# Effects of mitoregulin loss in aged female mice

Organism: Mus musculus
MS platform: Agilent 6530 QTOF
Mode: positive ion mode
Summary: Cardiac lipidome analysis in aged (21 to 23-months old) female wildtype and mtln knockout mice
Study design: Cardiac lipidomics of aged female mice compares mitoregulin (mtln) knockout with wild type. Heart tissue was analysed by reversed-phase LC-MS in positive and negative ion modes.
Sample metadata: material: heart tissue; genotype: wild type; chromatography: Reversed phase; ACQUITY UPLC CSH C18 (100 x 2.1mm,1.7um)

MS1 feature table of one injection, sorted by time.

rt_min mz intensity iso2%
1.38 702.955 1.3e4 -
1.38 263.508 2.5e3 -
1.38 899.513 1.7e3 -
1.39 469.308 1.1e4 -
1.39 429.228 1.1e4 -
1.39 262.840 4.4e3 -
1.39 324.189 3.0e3 -
1.39 351.979 2.6e3 -
1.39 650.361 2.3e3 -
1.39 363.743 2.0e3 -
1.39 930.545 2.0e3 -
1.39 860.458 1.9e3 -
1.39 385.202 1.8e3 -
1.39 431.966 1.8e3 -
1.40 647.368 1.2e4 34
1.40 362.988 1.2e4 -
1.40 447.259 6.2e3 -
1.40 742.474 4.5e3 -
1.40 372.741 4.5e3 -
1.40 331.216 4.1e3 -
1.40 421.222 2.3e3 -
1.40 541.854 2.1e3 -
1.40 240.145 1.8e3 -
1.40 443.209 1.7e3 -
1.41 353.755 3.7e3 -
1.41 830.528 2.9e3 51
1.41 528.307 2.9e3 -
1.43 468.973 1.3e4 -
1.43 363.242 9.7e3 -
1.43 371.743 9.2e3 -
1.43 784.494 4.3e3 -
1.43 223.116 2.6e3 -
1.43 744.465 2.3e3 -
1.43 612.884 2.0e3 -
1.43 356.341 1.9e3 -
1.44 245.110 1.2e4 -
1.44 544.327 3.7e3 -
1.44 246.117 2.5e3 -
1.44 704.460 2.5e3 -
1.44 558.350 2.4e3 -
1.45 474.266 1.8e4 -
1.45 632.879 1.2e4 -
1.45 283.164 3.5e3 -
1.45 600.263 3.1e3 -
1.45 358.287 2.9e3 -
1.46 755.469 2.4e4 14
1.46 414.321 9.3e3 -
1.46 457.224 4.7e3 -
1.46 596.404 3.4e3 -
1.46 574.371 3.0e3 -
1.46 911.566 2.9e3 -
1.46 534.834 2.6e3 -
1.46 676.424 1.9e3 -
1.47 378.239 9.1e3 -
1.47 478.223 3.5e3 40
1.47 257.183 2.3e3 -
1.49 604.402 2.1e4 -
1.49 475.279 1.1e4 -
1.49 298.201 1.1e4 -
1.49 498.311 8.9e3 -
1.49 423.357 7.0e3 -
1.49 403.272 6.0e3 -
1.49 133.077 3.5e3 -
1.49 458.238 3.2e3 -
1.49 361.246 1.7e3 -
1.50 616.347 2.5e3 -
1.50 265.079 2.3e3 -
1.50 535.334 2.2e3 -
1.50 352.320 2.1e3 -
1.50 1207.793 2.1e3 -
1.51 497.797 1.2e4 -
1.51 994.583 9.2e3 -
1.51 910.563 5.1e3 -
1.51 444.255 2.5e3 -
1.51 457.288 2.3e3 -
1.51 528.314 2.0e3 -
1.52 403.270 6.2e3 -
1.52 582.385 3.5e3 -
1.52 291.152 1.6e3 -
1.53 812.422 8.2e3 16
1.53 458.229 3.8e3 -
1.54 542.336 2.4e3 -
1.54 580.011 1.6e3 -
1.54 294.239 1.6e3 -
1.56 486.325 1.6e3 -
1.57 460.648 3.6e3 -
1.58 440.337 2.1e4 -
1.58 283.175 3.4e3 -
1.58 548.371 2.5e3 -
1.58 240.149 1.8e3 -
1.58 368.288 1.6e3 -
1.60 266.150 9.6e3 -
1.62 541.360 5.8e3 -
1.62 313.083 2.9e3 -
1.62 339.153 2.3e3 -
1.62 210.088 1.7e3 -
1.63 712.416 1.6e4 -
1.63 456.290 5.2e3 -
1.63 713.921 2.0e3 -
1.63 350.302 1.6e3 -
